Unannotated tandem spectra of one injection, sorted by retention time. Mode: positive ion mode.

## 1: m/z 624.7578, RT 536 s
Product m/z	477.988	540.005	558.016	622.029	623.031	624.756
height	3	7	3	100	17	7

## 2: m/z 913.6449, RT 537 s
Product m/z	101.095	115.074	117.089	157.122	175.132	186.122	215.144	244.167	273.184	295.198	302.206	909.616	910.120	911.615
height	53	55	94	54	84	57	54	75	92	52	100	52	63	53

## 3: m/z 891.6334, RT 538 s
Product m/z	117.091	175.131	215.146	233.174	244.165	273.187	302.208	331.225	447.292	505.335	563.373	621.417	679.456	737.501
height	90	85	60	61	67	78	100	71	79	81	79	77	75	66

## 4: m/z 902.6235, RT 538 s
Product m/z	99.080	108.086	115.074	117.090	157.121	175.132	204.154	233.172	291.216	563.381	899.632	900.148	900.645	902.622
height	1	2	2	4	2	4	1	4	1	1	2	4	8	100

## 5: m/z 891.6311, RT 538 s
Product m/z	115.074	117.089	175.131	215.144	244.165	273.187	302.206	331.228	447.297	505.331	621.411	679.457	737.499	795.547
height	50	100	73	84	86	81	86	85	61	53	66	67	57	55

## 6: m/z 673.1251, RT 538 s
Product m/z	99.078	108.085	115.077	117.089	133.084	137.105	157.122	175.132	195.149	215.154	233.175	505.335	671.139	673.120
height	4	8	3	7	3	4	3	5	5	3	4	3	3	100

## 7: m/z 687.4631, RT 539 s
Product m/z	81.032	99.079	108.084	115.073	117.090	137.104	157.122	166.127	175.132	215.146	233.172	389.249	505.329	687.462
height	3	3	3	2	5	2	3	4	6	3	4	3	3	100

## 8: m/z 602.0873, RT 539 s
Product m/z	99.080	108.085	115.074	117.090	175.132	244.164	247.829	380.240	389.253	411.362	412.364	438.283	447.292	496.325
height	22	42	22	100	51	23	29	24	21	42	20	28	26	27

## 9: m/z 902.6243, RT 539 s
Product m/z	99.080	115.075	117.090	175.131	233.173	302.206	447.293	621.419	679.462	899.135	899.634	900.143	900.644	902.623
height	1	1	3	3	2	1	1	1	1	1	1	6	6	100

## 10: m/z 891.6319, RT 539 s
Product m/z	99.079	117.090	175.131	215.144	244.165	273.186	302.207	389.251	447.295	505.336	563.376	621.419	679.464	737.502
height	39	73	55	82	84	100	57	48	62	59	54	52	55	38

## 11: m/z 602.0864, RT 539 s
Product m/z	81.030	108.085	115.074	117.091	175.131	186.123	247.827	273.188	389.253	409.268	411.362	412.364	438.289	447.291
height	55	53	42	87	52	38	49	40	34	35	100	39	39	37

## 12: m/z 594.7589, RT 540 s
Product m/z	81.031	87.043	99.079	108.085	115.074	117.090	137.105	157.121	166.128	175.132	195.147	215.147	233.175	447.297
height	35	29	30	100	27	80	40	24	30	76	26	33	48	31

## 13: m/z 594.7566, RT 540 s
Product m/z	81.031	99.079	108.085	117.090	137.106	166.128	175.132	186.121	195.803	206.136	215.148	233.174	411.362	505.335
height	33	43	100	98	52	55	75	43	66	29	50	60	75	34

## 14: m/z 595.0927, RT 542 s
Product m/z	81.030	87.043	99.080	108.086	115.075	117.090	137.106	166.127	175.131	186.125	215.151	233.174	273.186	447.293
height	47	41	47	100	37	92	74	56	46	33	67	54	33	58

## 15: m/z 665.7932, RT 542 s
Product m/z	99.079	108.087	117.090	157.122	175.131	215.142	233.173	233.811	244.161	247.828	267.176	446.284	663.440	663.768
height	68	56	100	58	66	57	93	86	62	81	55	57	58	55

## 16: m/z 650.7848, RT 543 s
Product m/z	81.030	99.079	101.094	108.084	115.073	117.089	137.107	157.122	175.132	233.175	243.155	247.827	267.174	395.250
height	30	44	30	34	33	100	32	28	63	37	34	43	32	29

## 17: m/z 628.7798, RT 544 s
Product m/z	81.030	87.044	99.080	101.078	101.095	108.085	115.074	117.089	137.103	166.127	175.131	215.146	233.173	447.295
height	31	35	30	30	41	100	60	83	33	58	67	40	44	44

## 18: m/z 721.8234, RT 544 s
Product m/z	87.043	99.080	108.088	115.075	117.092	166.129	175.134	505.337	621.422	672.790	719.484	719.826	720.167	721.819
height	4	4	3	7	5	3	3	3	4	3	3	7	4	100

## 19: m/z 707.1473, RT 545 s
Product m/z	87.044	99.077	101.097	115.075	117.090	137.109	166.128	175.129	195.148	233.173	704.498	705.156	705.497	707.143
height	5	4	5	6	9	7	4	8	6	6	4	4	9	100

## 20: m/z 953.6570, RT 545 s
Product m/z	99.080	117.090	157.126	175.132	233.177	255.155	389.260	607.398	621.414	737.497	911.631	951.173	951.673	953.657
height	1	2	2	5	4	2	2	1	1	2	2	5	5	100

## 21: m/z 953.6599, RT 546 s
Product m/z	81.032	87.046	99.079	117.090	157.120	175.132	233.173	277.701	291.215	737.505	853.603	951.188	951.681	953.658
height	1	1	3	2	3	1	5	2	2	2	1	6	7	100

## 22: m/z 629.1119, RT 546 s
Product m/z	87.044	99.080	108.085	115.073	117.090	137.106	157.121	166.126	175.131	195.148	215.145	233.170	273.189	447.296
height	22	46	100	24	89	49	24	41	57	19	45	43	18	18

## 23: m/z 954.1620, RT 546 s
Product m/z	87.042	99.079	101.096	117.090	157.119	175.132	389.254	505.337	679.457	951.174	951.685	952.186	952.649	954.158
height	2	2	1	4	2	3	1	1	1	5	5	4	15	100

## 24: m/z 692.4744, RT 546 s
Product m/z	87.044	99.080	108.085	115.079	117.089	137.109	157.103	157.121	175.133	206.142	233.174	273.193	690.478	692.466
height	4	5	6	4	13	7	4	5	7	4	5	5	4	100

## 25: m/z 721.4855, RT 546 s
Product m/z	99.082	101.096	108.084	115.075	117.089	137.106	157.125	175.131	233.175	503.317	563.374	718.501	719.821	721.483
height	7	3	4	5	7	5	4	7	5	3	4	4	6	100

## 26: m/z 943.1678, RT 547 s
Product m/z	99.079	117.090	157.121	186.122	237.157	244.165	273.184	295.198	447.294	505.335	563.381	621.416	939.133	939.647
height	68	66	46	64	53	100	65	56	62	62	55	53	47	64

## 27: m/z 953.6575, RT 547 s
Product m/z	115.072	117.089	159.131	175.129	186.121	621.414	665.439	679.443	901.611	949.726	950.163	951.188	951.681	953.658
height	1	1	1	2	1	1	1	1	1	1	2	3	5	100

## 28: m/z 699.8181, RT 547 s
Product m/z	99.079	108.085	115.075	117.090	166.129	175.131	233.177	257.831	468.301	643.433	643.768	644.103	696.792	697.473
height	48	58	56	97	36	61	62	46	45	98	100	64	59	36

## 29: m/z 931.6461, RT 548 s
Product m/z	115.073	117.090	157.122	166.126	175.130	233.174	234.180	291.214	679.466	928.135	929.163	929.662	930.130	931.642
height	6	7	3	3	6	4	2	2	2	2	4	9	5	100

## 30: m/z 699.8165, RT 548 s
Product m/z	89.058	99.080	115.073	117.090	175.130	177.110	186.123	233.173	643.440	643.764	644.109	696.444	697.125	697.456
height	34	82	56	100	43	30	38	62	34	80	45	34	35	54

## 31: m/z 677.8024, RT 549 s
Product m/z	99.079	101.094	108.086	115.073	117.089	137.107	157.121	166.131	175.132	215.145	233.173	244.164	675.465	677.793
height	5	4	14	5	14	11	5	9	8	7	8	5	6	100

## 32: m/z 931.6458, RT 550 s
Product m/z	101.094	108.086	115.073	117.089	175.133	233.173	262.196	291.219	621.414	853.590	928.664	929.164	929.661	931.643
height	1	1	1	4	3	3	1	2	1	1	1	6	7	100

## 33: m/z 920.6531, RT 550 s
Product m/z	117.091	175.133	186.122	215.145	244.166	273.187	302.208	563.375	621.420	679.462	737.506	795.546	916.616	917.123
height	100	68	57	57	70	86	72	51	71	61	49	52	47	46

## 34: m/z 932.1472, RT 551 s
Product m/z	115.073	117.090	291.214	302.210	505.334	621.415	679.457	795.550	911.624	929.168	929.667	930.158	930.637	932.146
height	1	2	1	1	1	2	1	2	1	5	6	3	21	100

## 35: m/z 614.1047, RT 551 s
Product m/z	81.030	87.043	99.080	108.084	115.074	117.090	137.104	157.121	166.126	175.132	186.124	215.146	233.173	505.334
height	37	32	50	66	44	100	59	44	32	70	55	50	60	32

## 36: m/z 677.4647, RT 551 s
Product m/z	99.079	108.085	115.075	117.090	137.105	166.128	175.132	195.148	215.147	233.171	447.293	621.419	674.948	677.458
height	8	6	8	12	7	4	9	5	4	4	3	4	4	100

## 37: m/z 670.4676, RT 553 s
Product m/z	99.078	117.090	137.106	157.119	175.131	186.122	215.144	233.173	243.158	267.180	424.274	438.288	667.441	668.446
height	59	100	50	41	98	46	46	50	41	42	61	50	52	47

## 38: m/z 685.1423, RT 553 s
Product m/z	81.030	117.090	175.132	233.174	380.245	388.240	417.262	446.283	504.324	628.757	629.091	629.422	682.457	682.782
height	51	100	97	78	53	52	92	71	58	83	59	66	49	58

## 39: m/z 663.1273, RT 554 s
Product m/z	87.044	99.080	108.085	115.073	117.090	137.105	166.126	175.132	195.803	215.144	233.171	244.166	447.291	661.467
height	38	53	85	37	100	55	54	76	27	47	58	29	32	29

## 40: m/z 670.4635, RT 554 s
Product m/z	99.078	115.074	117.090	157.120	175.133	233.175	389.247	409.268	419.265	424.270	438.287	447.296	667.447	668.109
height	43	35	100	46	59	66	38	45	32	36	38	33	44	44

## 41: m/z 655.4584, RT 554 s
Product m/z	81.031	87.043	99.078	115.073	117.090	137.106	175.131	243.157	267.179	389.252	409.267	438.285	653.099	653.430
height	31	29	35	31	100	45	40	34	33	38	32	31	64	48

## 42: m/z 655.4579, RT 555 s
Product m/z	81.031	99.078	108.086	115.075	117.090	137.106	175.131	215.145	233.173	247.831	267.175	652.764	653.101	653.432
height	23	49	60	26	100	36	60	28	33	33	24	34	32	34

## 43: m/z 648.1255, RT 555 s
Product m/z	87.043	99.080	101.077	108.085	115.074	117.091	137.106	161.116	166.126	175.128	215.147	233.176	447.289	644.441
height	40	52	82	100	72	83	72	39	58	56	81	46	51	40

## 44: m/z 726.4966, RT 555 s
Product m/z	89.060	99.078	108.086	117.091	175.131	289.198	331.209	361.215	480.322	678.455	724.488	724.787	724.844	726.493
height	3	4	4	7	4	3	3	4	3	3	4	5	4	100

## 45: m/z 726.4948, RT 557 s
Product m/z	81.029	87.042	99.079	108.085	117.089	137.105	159.137	175.131	195.145	505.326	677.796	724.814	724.855	726.492
height	5	3	4	4	5	3	2	3	4	4	4	3	4	100

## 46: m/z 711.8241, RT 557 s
Product m/z	81.031	87.043	99.080	108.085	117.088	157.124	175.132	215.145	233.173	244.167	447.286	709.478	709.824	711.814
height	4	6	6	4	6	5	8	4	10	4	5	5	5	100

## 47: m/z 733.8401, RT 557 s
Product m/z	81.032	99.079	115.073	117.088	137.104	175.132	233.174	519.832	677.458	677.790	678.123	730.818	731.159	731.483
height	38	40	19	34	21	35	19	19	87	100	57	24	22	24

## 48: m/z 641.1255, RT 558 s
Product m/z	87.043	99.080	108.086	115.073	117.090	137.105	166.127	175.132	233.177	247.159	467.315	638.089	638.430	638.948
height	28	59	46	59	100	35	36	85	49	29	28	37	42	31

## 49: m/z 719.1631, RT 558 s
Product m/z	99.079	115.072	117.089	159.135	233.174	389.251	475.307	511.338	563.381	662.789	663.113	716.150	716.472	717.480
height	48	41	75	37	49	38	34	36	38	52	100	51	66	38

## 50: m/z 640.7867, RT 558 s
Product m/z	99.080	101.095	108.085	115.075	117.090	137.105	157.120	166.128	175.134	233.173	247.829	273.186	409.264	638.439
height	33	22	49	31	100	30	25	24	75	39	27	21	22	24

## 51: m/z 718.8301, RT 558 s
Product m/z	99.080	117.090	157.123	159.136	175.132	186.124	233.175	555.853	662.778	663.119	663.458	716.134	716.482	716.811
height	35	84	30	48	53	33	55	27	100	81	73	35	56	27

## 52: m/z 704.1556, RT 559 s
Product m/z	99.079	101.097	117.090	137.104	157.102	166.130	175.129	233.173	281.853	504.327	647.442	701.464	701.802	702.124
height	51	22	100	33	24	23	35	50	24	24	36	43	77	28

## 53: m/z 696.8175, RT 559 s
Product m/z	99.080	108.089	115.073	117.088	130.098	166.125	175.132	206.138	215.149	313.200	433.273	677.455	693.118	693.468
height	86	28	48	87	29	34	56	34	48	30	30	50	43	100

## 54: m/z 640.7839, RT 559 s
Product m/z	99.079	108.086	117.090	137.104	157.119	166.127	175.133	186.123	215.145	233.175	247.831	409.263	638.090	638.428
height	28	41	100	34	31	33	76	41	32	66	40	41	35	37

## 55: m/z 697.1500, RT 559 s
Product m/z	99.077	101.096	108.086	117.089	157.124	175.132	185.120	195.147	195.805	199.130	215.147	389.254	677.797	693.474
height	37	34	100	87	37	90	49	49	41	33	35	35	58	39

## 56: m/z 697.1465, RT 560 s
Product m/z	87.043	99.081	101.094	108.084	115.074	117.092	137.107	157.124	175.132	215.145	267.174	678.129	679.461	697.138
height	4	5	5	7	5	8	9	4	6	5	4	5	4	100

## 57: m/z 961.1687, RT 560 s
Product m/z	108.085	117.093	175.135	233.178	284.202	291.215	447.292	737.508	957.681	958.185	958.681	959.188	959.661	961.167
height	1	1	3	3	2	2	1	2	2	6	3	4	25	100

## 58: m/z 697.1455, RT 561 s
Product m/z	99.080	101.095	108.085	115.075	117.089	157.121	186.121	195.150	206.135	215.149	233.175	331.217	447.287	697.138
height	9	4	10	7	9	4	5	5	4	4	6	4	4	100

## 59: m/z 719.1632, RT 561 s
Product m/z	99.079	117.089	186.122	215.139	233.174	302.206	409.267	662.779	663.105	663.449	696.801	716.145	716.476	716.802
height	52	85	53	39	59	38	50	100	83	62	48	55	68	39

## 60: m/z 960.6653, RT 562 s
Product m/z	99.079	117.087	175.132	186.121	233.173	291.215	621.416	737.505	795.543	957.187	957.681	958.189	958.685	960.664
height	1	1	3	1	1	1	1	1	1	1	1	7	5	100
